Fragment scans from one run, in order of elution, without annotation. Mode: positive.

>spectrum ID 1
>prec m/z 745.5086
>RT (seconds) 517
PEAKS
81.030: 15
87.044: 17
115.078: 7
117.091: 23
186.123: 13
215.146: 11
233.176: 11
325.218: 8
329.196: 7
331.219: 9
337.104: 9
342.221: 9
344.904: 7
345.237: 8
363.917: 8
389.255: 7
409.268: 8
438.288: 12
467.313: 14
467.807: 9
496.329: 7
505.320: 8
525.363: 8
563.371: 14
621.417: 13
679.458: 11
737.498: 16
741.989: 9
742.535: 8
743.204: 22
743.522: 36
743.849: 22
745.515: 100

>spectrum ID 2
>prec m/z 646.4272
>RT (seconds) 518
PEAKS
81.030: 5
87.045: 5
99.080: 9
101.098: 4
111.119: 3
115.078: 4
117.091: 4
157.125: 13
177.128: 4
187.133: 3
206.141: 15
229.140: 3
233.176: 3
235.166: 5
264.178: 5
287.822: 3
293.206: 3
337.105: 60
338.121: 3
338.314: 3
371.243: 6
384.341: 3
528.359: 3
530.924: 3
623.422: 3
643.428: 5
643.520: 6
643.596: 3
643.949: 23
644.265: 4
644.454: 18
646.424: 100

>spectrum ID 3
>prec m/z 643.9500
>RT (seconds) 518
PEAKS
80.949: 17
87.045: 32
99.081: 100
108.085: 17
131.071: 14
157.121: 45
206.137: 16
215.172: 18
218.136: 27
252.197: 16
264.183: 29
269.802: 14
299.113: 17
337.106: 72
338.120: 22
348.153: 18
365.134: 16
477.352: 21
478.319: 14
579.337: 16
601.406: 18
623.886: 21
640.415: 67
640.912: 81
641.411: 54
641.484: 37
641.571: 16
641.949: 37
642.434: 22
643.955: 90

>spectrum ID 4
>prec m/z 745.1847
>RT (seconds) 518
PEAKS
81.032: 7
101.096: 7
115.076: 8
117.093: 4
175.126: 6
184.892: 4
215.138: 5
247.831: 8
267.183: 4
351.232: 4
383.260: 5
409.767: 7
438.284: 9
447.286: 5
467.301: 8
496.328: 7
496.828: 5
505.337: 9
525.340: 5
525.848: 4
553.862: 4
554.368: 5
554.875: 6
582.887: 6
679.465: 6
721.698: 4
737.510: 8
741.550: 5
741.997: 5
742.847: 4
743.024: 5
743.181: 7
743.523: 23
745.181: 100

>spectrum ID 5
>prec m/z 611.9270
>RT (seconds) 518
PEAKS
81.030: 7
87.044: 18
103.075: 9
115.110: 8
157.129: 16
163.959: 7
173.160: 8
183.099: 7
188.079: 9
203.104: 8
214.158: 20
234.153: 7
239.181: 8
249.214: 8
272.698: 7
287.189: 7
313.836: 9
318.844: 7
424.367: 13
430.281: 13
468.338: 8
503.040: 7
545.393: 7
573.353: 7
588.380: 8
588.891: 7
601.467: 12
608.916: 16
609.041: 10
609.413: 9
609.499: 9
609.701: 7
609.959: 7
611.921: 100

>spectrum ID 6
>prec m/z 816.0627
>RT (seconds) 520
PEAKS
99.082: 3
117.089: 10
175.131: 6
184.075: 2
237.117: 3
240.163: 2
244.167: 2
267.155: 3
271.163: 2
331.213: 3
332.230: 2
337.105: 3
338.111: 2
342.922: 2
365.129: 2
369.256: 2
371.233: 3
402.782: 2
447.285: 2
505.328: 5
545.398: 2
679.468: 3
727.521: 2
745.176: 2
773.853: 2
785.691: 3
804.885: 2
812.063: 3
813.028: 3
813.080: 9
813.595: 10
814.094: 4
814.461: 2
814.536: 4
816.060: 100

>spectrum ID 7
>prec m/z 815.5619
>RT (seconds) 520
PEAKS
87.043: 2
117.091: 6
162.909: 1
175.135: 5
184.072: 1
234.175: 1
273.186: 3
337.107: 7
389.268: 1
485.102: 1
505.332: 1
507.658: 1
563.464: 1
587.558: 1
729.012: 2
729.988: 1
766.124: 2
766.933: 1
804.569: 2
805.066: 3
811.437: 1
811.521: 1
812.095: 2
812.596: 1
813.010: 4
813.084: 23
813.585: 22
815.562: 100

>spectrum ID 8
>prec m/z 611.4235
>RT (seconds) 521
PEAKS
81.030: 4
99.082: 6
115.110: 12
117.096: 3
173.135: 3
185.141: 4
205.193: 2
220.096: 2
226.978: 2
233.203: 4
283.267: 6
303.197: 2
313.196: 3
337.714: 3
423.362: 17
424.365: 9
425.398: 4
499.849: 3
608.455: 7
608.944: 7
609.452: 6
609.572: 3
611.426: 100

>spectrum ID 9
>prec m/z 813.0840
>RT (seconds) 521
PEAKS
99.081: 19
117.088: 22
131.038: 14
135.100: 17
159.144: 14
175.135: 46
184.073: 21
215.147: 21
233.174: 14
300.234: 15
336.901: 14
337.100: 30
385.937: 14
390.254: 16
441.297: 14
563.373: 16
563.912: 19
614.882: 14
620.414: 14
648.726: 14
809.492: 15
809.522: 14
809.607: 20
810.610: 40
811.100: 30
811.574: 21
813.092: 100

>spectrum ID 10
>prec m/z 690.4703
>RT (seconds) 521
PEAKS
81.033: 3
97.097: 3
142.955: 3
147.067: 4
157.121: 6
164.931: 4
190.902: 5
206.143: 3
215.162: 4
235.161: 3
264.139: 4
264.179: 3
295.093: 3
301.679: 3
322.161: 4
351.764: 4
373.199: 3
389.247: 3
465.372: 3
626.502: 4
636.746: 6
650.018: 3
659.406: 3
685.677: 4
687.803: 4
687.998: 15
688.496: 16
688.559: 3
690.469: 100

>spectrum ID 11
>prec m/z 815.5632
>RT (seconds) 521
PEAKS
81.029: 1
117.091: 6
175.133: 4
215.146: 1
233.172: 1
234.180: 1
244.165: 3
255.146: 1
260.773: 1
273.189: 2
291.216: 1
302.210: 3
337.108: 2
365.134: 1
622.427: 1
725.424: 1
727.719: 1
763.423: 1
804.572: 2
805.086: 1
805.582: 1
811.605: 2
811.687: 1
812.050: 2
813.085: 17
813.509: 2
813.590: 21
815.564: 100

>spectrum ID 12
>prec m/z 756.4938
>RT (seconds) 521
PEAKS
87.043: 19
99.079: 2
115.079: 3
123.051: 3
175.093: 2
185.122: 4
186.127: 4
202.103: 2
214.139: 2
229.138: 3
290.232: 3
305.875: 2
337.107: 13
365.138: 5
371.739: 3
429.292: 2
499.335: 2
505.332: 3
523.374: 2
589.422: 3
601.944: 3
620.833: 2
669.934: 3
694.580: 4
733.500: 3
733.989: 2
734.496: 4
734.997: 3
735.496: 3
745.471: 3
754.021: 29
754.414: 3
754.458: 4
754.523: 28
754.618: 2
756.497: 100

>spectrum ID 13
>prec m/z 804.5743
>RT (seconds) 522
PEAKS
81.031: 19
101.091: 14
115.079: 10
117.091: 100
117.120: 6
157.122: 9
159.140: 6
175.135: 56
176.138: 10
186.125: 24
197.115: 7
215.148: 20
233.177: 40
244.167: 33
273.185: 16
290.992: 7
291.219: 6
300.232: 10
331.238: 9
337.104: 10
349.270: 7
360.759: 6
389.252: 19
447.296: 7
485.841: 6
502.893: 7
505.345: 13
592.419: 7
621.429: 6
633.454: 9
634.452: 11
635.460: 6
719.491: 9
745.169: 8
745.505: 6
802.540: 7

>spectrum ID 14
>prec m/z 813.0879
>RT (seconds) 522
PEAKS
99.085: 9
117.092: 60
157.104: 18
175.132: 21
229.142: 10
233.173: 22
273.183: 18
313.200: 13
338.243: 9
385.748: 9
447.309: 14
465.363: 10
503.313: 15
505.329: 18
563.381: 11
646.432: 11
679.441: 10
777.532: 13
788.080: 9
793.506: 9
804.570: 10
805.057: 21
806.106: 9
806.678: 9
809.507: 10
810.607: 11
811.147: 11
811.555: 11
813.088: 100

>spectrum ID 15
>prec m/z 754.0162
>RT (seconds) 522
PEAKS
81.030: 8
87.042: 34
97.065: 6
117.090: 20
145.084: 7
166.096: 8
184.893: 9
203.125: 7
214.134: 7
216.928: 6
233.172: 9
279.163: 11
337.103: 36
338.103: 17
349.282: 8
589.371: 9
591.471: 6
704.463: 8
733.500: 9
735.521: 7
751.539: 25
752.041: 8
754.017: 100

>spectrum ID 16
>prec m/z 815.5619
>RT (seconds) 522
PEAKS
87.043: 2
99.081: 1
117.091: 4
131.037: 1
175.135: 3
215.145: 1
233.177: 2
235.159: 1
244.170: 1
271.206: 1
273.188: 1
291.212: 1
302.209: 1
302.709: 1
316.231: 1
337.103: 3
360.756: 1
389.257: 1
429.289: 1
661.451: 1
679.457: 1
795.560: 1
804.572: 2
805.040: 1
805.077: 1
812.074: 1
812.455: 1
812.594: 1
812.926: 1
813.086: 15
813.586: 18
815.562: 100

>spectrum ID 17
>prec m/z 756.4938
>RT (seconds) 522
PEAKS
81.031: 5
87.042: 6
88.045: 3
117.093: 3
145.082: 2
184.072: 2
200.094: 2
200.122: 2
203.129: 4
229.146: 4
241.101: 2
255.155: 2
287.698: 2
337.102: 12
345.231: 2
365.125: 2
368.233: 2
445.226: 2
445.266: 2
677.441: 3
704.465: 3
704.961: 2
717.481: 2
733.492: 6
733.809: 2
733.990: 4
734.470: 2
734.503: 2
754.015: 41
754.516: 28
756.494: 100

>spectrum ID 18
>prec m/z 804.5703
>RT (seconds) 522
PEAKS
81.032: 22
99.078: 8
115.074: 7
117.091: 100
118.090: 6
175.134: 46
176.138: 9
186.122: 35
215.146: 37
233.176: 18
244.168: 55
264.182: 9
273.185: 26
282.207: 9
287.149: 6
291.220: 29
302.213: 20
331.221: 11
349.257: 10
355.028: 8
389.260: 7
418.293: 8
429.282: 7
447.305: 12
505.331: 11
561.360: 10
563.372: 11
603.401: 13
622.434: 7
634.454: 6
679.455: 10
737.520: 7
745.184: 7
777.538: 7
800.546: 7
801.543: 7

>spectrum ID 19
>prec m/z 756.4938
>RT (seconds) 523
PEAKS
87.044: 12
99.081: 1
117.090: 2
145.084: 2
175.132: 1
184.072: 1
200.121: 4
203.129: 3
229.142: 2
243.154: 2
255.156: 1
258.170: 2
273.186: 1
316.202: 1
337.105: 6
338.114: 2
365.140: 1
373.913: 1
733.482: 2
733.980: 2
734.495: 3
754.018: 27
754.438: 2
754.518: 28
754.866: 1
756.495: 100

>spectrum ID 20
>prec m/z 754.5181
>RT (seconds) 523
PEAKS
81.030: 21
87.045: 72
88.047: 8
117.091: 24
203.128: 18
311.218: 7
315.206: 6
337.103: 17
366.135: 9
374.246: 7
417.250: 7
496.848: 8
632.420: 7
649.408: 8
673.204: 6
705.470: 11
719.505: 7
733.493: 18
733.985: 26
734.496: 16
751.550: 8
752.040: 18
752.510: 9
754.521: 100

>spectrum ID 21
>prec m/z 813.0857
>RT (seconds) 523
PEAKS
81.032: 13
89.884: 6
99.081: 10
117.090: 35
118.096: 7
157.104: 12
175.132: 18
215.144: 6
244.174: 7
255.150: 7
273.189: 12
291.217: 6
302.206: 8
313.195: 11
337.106: 10
389.259: 18
505.340: 8
621.424: 8
677.436: 6
679.472: 12
705.499: 6
727.474: 7
804.580: 6
805.568: 6
810.089: 7
810.601: 10
811.109: 12
813.088: 100

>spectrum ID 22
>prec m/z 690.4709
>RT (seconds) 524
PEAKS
87.046: 2
99.080: 6
111.021: 3
111.042: 3
145.058: 2
157.124: 8
177.083: 2
177.129: 4
206.139: 3
232.787: 3
235.161: 2
236.085: 2
241.131: 2
273.216: 3
293.200: 3
293.705: 4
361.243: 2
412.283: 3
420.782: 2
438.303: 4
445.322: 3
605.513: 3
640.038: 4
661.459: 2
670.447: 4
679.461: 2
687.137: 3
687.944: 4
687.998: 17
688.498: 11
690.473: 100

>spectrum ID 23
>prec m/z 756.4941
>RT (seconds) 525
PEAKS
81.030: 4
87.043: 18
88.048: 2
101.099: 2
115.077: 2
145.088: 2
200.121: 3
229.145: 2
233.175: 2
258.165: 4
337.103: 2
704.458: 2
733.492: 4
733.999: 5
734.489: 2
752.544: 2
754.018: 37
754.152: 2
754.516: 32
754.834: 2
756.494: 100

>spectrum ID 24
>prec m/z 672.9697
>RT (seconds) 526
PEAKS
85.103: 15
87.046: 35
88.050: 15
95.089: 15
99.080: 43
101.097: 14
157.124: 23
187.186: 18
195.147: 16
206.136: 38
215.179: 30
227.176: 14
264.183: 14
273.202: 13
381.004: 13
419.277: 19
557.068: 15
583.784: 15
586.475: 19
637.603: 13
651.642: 17
652.451: 24
669.441: 87
669.566: 19
669.628: 15
669.941: 100
670.433: 38
670.467: 31
670.980: 28
671.446: 25
672.973: 91

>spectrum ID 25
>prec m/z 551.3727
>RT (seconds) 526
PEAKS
85.104: 19
125.055: 20
175.059: 18
175.132: 21
186.121: 18
190.904: 18
193.109: 24
223.010: 16
233.180: 19
235.157: 16
267.181: 45
268.184: 19
282.265: 29
282.277: 32
291.209: 19
296.256: 46
298.343: 49
303.204: 18
313.207: 18
321.942: 16
331.212: 17
385.192: 19
402.746: 16
416.040: 18
448.153: 22
511.259: 23
549.163: 21
549.477: 21
551.372: 100

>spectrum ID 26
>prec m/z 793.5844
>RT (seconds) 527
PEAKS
79.062: 14
99.083: 37
101.091: 17
108.088: 27
115.076: 36
117.092: 100
133.086: 13
157.122: 24
158.123: 11
166.125: 14
175.133: 68
176.076: 16
190.902: 30
204.155: 29
215.148: 12
233.176: 60
262.193: 51
291.218: 39
329.234: 12
337.115: 28
338.106: 13
349.755: 13
365.129: 18
366.226: 12
367.268: 21
441.391: 12
494.341: 13
496.277: 15
532.247: 12
541.404: 21
744.838: 12
747.498: 23
790.787: 14
791.520: 13
791.840: 12
793.584: 17

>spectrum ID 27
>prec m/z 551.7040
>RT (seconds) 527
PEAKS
111.113: 14
153.922: 11
156.100: 15
157.099: 12
185.119: 14
193.078: 21
203.137: 16
206.147: 21
282.279: 21
284.287: 12
302.149: 11
309.214: 12
310.314: 11
312.333: 11
338.098: 14
344.760: 12
384.736: 33
438.803: 16
475.700: 12
507.342: 16
535.516: 15
549.299: 22
549.485: 15
551.705: 100

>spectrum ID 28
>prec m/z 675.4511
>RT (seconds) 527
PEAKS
81.030: 3
87.048: 3
99.080: 8
115.075: 2
157.124: 6
189.135: 2
201.172: 2
205.168: 2
206.140: 3
229.135: 2
235.156: 5
243.147: 2
287.223: 2
322.727: 3
329.205: 3
337.104: 25
338.104: 3
365.088: 4
365.137: 47
366.146: 8
370.246: 2
631.420: 3
632.410: 2
637.952: 2
644.465: 2
648.533: 2
652.451: 5
658.623: 2
671.496: 2
672.443: 5
672.510: 4
672.971: 27
673.420: 4
673.470: 20
673.607: 3
675.451: 100

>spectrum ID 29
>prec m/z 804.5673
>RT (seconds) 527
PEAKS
115.075: 73
117.090: 100
175.135: 86
186.125: 46
206.129: 15
215.154: 22
233.175: 81
234.177: 18
244.165: 51
255.157: 17
273.188: 32
299.737: 16
302.208: 40
313.203: 19
331.230: 22
349.265: 24
360.247: 19
389.246: 37
389.777: 19
416.322: 15
429.281: 16
447.292: 29
505.341: 26
563.382: 21
564.393: 22
621.421: 31
677.440: 19
737.501: 33
738.501: 18
739.516: 19
745.515: 17
795.541: 19
800.532: 26
801.051: 20
801.549: 16
802.881: 17

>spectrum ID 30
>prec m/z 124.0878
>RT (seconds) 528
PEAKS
83.060: 4
107.061: 1
124.087: 100

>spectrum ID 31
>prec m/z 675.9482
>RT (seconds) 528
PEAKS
99.078: 5
101.098: 5
102.102: 4
115.076: 4
117.090: 7
157.122: 17
204.140: 4
281.252: 3
337.106: 46
338.104: 8
365.096: 10
365.137: 86
366.137: 16
371.244: 5
386.761: 5
557.110: 4
672.439: 4
672.614: 5
672.966: 36
673.470: 39
673.529: 4
673.931: 5
673.984: 9
674.402: 4
674.436: 5
675.953: 100

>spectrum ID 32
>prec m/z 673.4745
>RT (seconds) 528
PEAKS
87.045: 25
99.079: 11
133.081: 11
143.098: 10
215.164: 15
233.177: 21
235.166: 10
247.111: 12
250.205: 10
264.188: 10
287.185: 12
319.214: 10
337.102: 42
340.779: 9
354.229: 10
365.135: 16
384.735: 10
440.746: 10
456.308: 10
487.342: 16
511.865: 12
598.896: 9
652.449: 24
669.931: 29
670.441: 58
670.505: 11
670.958: 21
671.433: 19
671.500: 25
673.471: 100

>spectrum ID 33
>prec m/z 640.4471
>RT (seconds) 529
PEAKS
101.088: 5
117.094: 8
162.906: 5
166.097: 7
211.096: 7
214.158: 7
234.180: 6
249.136: 10
251.189: 6
262.223: 6
263.011: 5
273.193: 7
284.817: 6
293.193: 6
299.140: 7
308.819: 5
316.225: 5
336.350: 5
337.098: 11
365.138: 7
379.112: 5
475.294: 6
557.961: 11
560.266: 8
598.797: 6
605.205: 7
617.905: 6
619.605: 7
622.516: 6
637.496: 5
637.928: 11
637.970: 22
638.461: 13
638.877: 5
640.446: 100

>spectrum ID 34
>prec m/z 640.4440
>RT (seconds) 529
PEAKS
101.098: 3
115.107: 5
166.069: 3
166.098: 7
173.159: 3
185.134: 5
196.145: 3
204.177: 3
214.153: 7
231.198: 4
234.172: 3
272.169: 4
276.117: 4
282.216: 3
284.811: 3
301.220: 8
305.146: 3
316.208: 3
324.145: 3
331.250: 5
337.103: 13
351.720: 4
369.266: 4
424.730: 4
492.733: 3
576.266: 3
593.847: 4
619.059: 3
630.467: 4
636.919: 3
637.479: 4
637.966: 17
638.458: 8
638.592: 5
638.935: 6
640.441: 100

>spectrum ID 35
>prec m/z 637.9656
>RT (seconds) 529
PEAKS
87.043: 52
103.075: 29
115.108: 62
173.157: 77
185.133: 42
229.149: 32
231.193: 39
243.178: 95
244.174: 35
255.045: 37
262.257: 30
272.192: 52
284.807: 65
286.283: 30
311.211: 30
325.185: 32
337.102: 42
619.624: 46
620.523: 30
629.419: 37
629.469: 29
629.961: 34
634.422: 66
634.753: 100
635.335: 35
635.434: 39
635.566: 37
637.960: 59

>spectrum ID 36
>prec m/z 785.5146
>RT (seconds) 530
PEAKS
87.043: 21
111.020: 3
115.075: 6
117.089: 3
146.113: 3
175.130: 5
184.075: 4
190.913: 3
203.125: 4
243.173: 3
289.212: 4
302.215: 6
351.067: 3
365.134: 3
452.721: 3
647.767: 3
679.488: 3
708.447: 3
762.516: 5
762.567: 4
763.011: 6
763.507: 4
781.594: 3
782.060: 5
782.522: 4
783.043: 42
783.117: 3
783.541: 24
785.517: 100

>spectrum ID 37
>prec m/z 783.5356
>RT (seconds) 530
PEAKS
87.043: 70
145.083: 26
157.124: 14
175.137: 13
203.131: 35
252.187: 12
255.158: 12
263.237: 13
319.211: 14
329.257: 12
365.137: 16
411.373: 11
438.284: 12
470.322: 11
517.302: 13
539.370: 12
660.626: 14
681.982: 14
733.982: 13
762.507: 36
763.012: 40
763.447: 13
763.506: 40
775.094: 12
779.496: 12
779.530: 16
780.512: 24
780.562: 49
781.068: 24
781.597: 12
783.540: 100

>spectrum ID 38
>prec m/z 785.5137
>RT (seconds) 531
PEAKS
81.032: 3
87.044: 11
101.098: 2
200.120: 3
203.126: 4
226.119: 1
229.141: 4
258.169: 2
261.174: 1
337.108: 5
357.183: 1
380.265: 1
417.247: 3
475.286: 1
515.306: 1
561.364: 2
621.403: 1
643.449: 2
733.483: 2
734.000: 1
739.520: 2
762.512: 2
763.020: 3
777.315: 2
781.725: 1
782.067: 2
782.444: 1
782.811: 1
783.039: 30
783.537: 26
783.961: 2
785.516: 100

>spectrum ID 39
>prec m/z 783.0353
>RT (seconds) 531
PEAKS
87.044: 73
88.048: 9
101.094: 13
145.087: 11
146.095: 8
184.075: 16
190.884: 6
200.130: 6
203.128: 16
213.113: 11
226.117: 8
229.141: 12
230.141: 7
337.098: 14
357.178: 6
417.259: 7
719.494: 7
733.483: 12
739.522: 9
762.505: 31
763.020: 10
767.509: 8
775.055: 8
779.522: 17
779.580: 8
780.439: 8
780.559: 36
781.049: 9
781.518: 9
783.034: 100

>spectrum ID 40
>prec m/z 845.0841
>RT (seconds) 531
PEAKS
87.044: 7
117.092: 8
175.130: 3
176.138: 2
215.153: 2
227.234: 2
244.159: 2
245.162: 2
271.147: 2
318.225: 2
331.208: 2
338.115: 3
361.243: 2
365.138: 6
371.238: 2
474.305: 2
614.400: 2
635.834: 2
747.910: 2
792.884: 2
804.817: 2
805.528: 3
808.000: 5
833.630: 3
834.089: 3
841.236: 6
841.541: 4
841.594: 3
841.675: 2
841.924: 6
842.109: 16
842.614: 12
843.114: 6
843.230: 2
843.549: 5
845.086: 100

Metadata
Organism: Homo sapiens
Instrument: maXis
Preparation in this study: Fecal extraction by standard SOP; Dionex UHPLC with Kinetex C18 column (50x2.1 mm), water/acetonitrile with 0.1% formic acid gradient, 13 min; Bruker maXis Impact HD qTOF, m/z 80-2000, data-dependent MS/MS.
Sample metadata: material: feces
Data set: Danone fermentation study
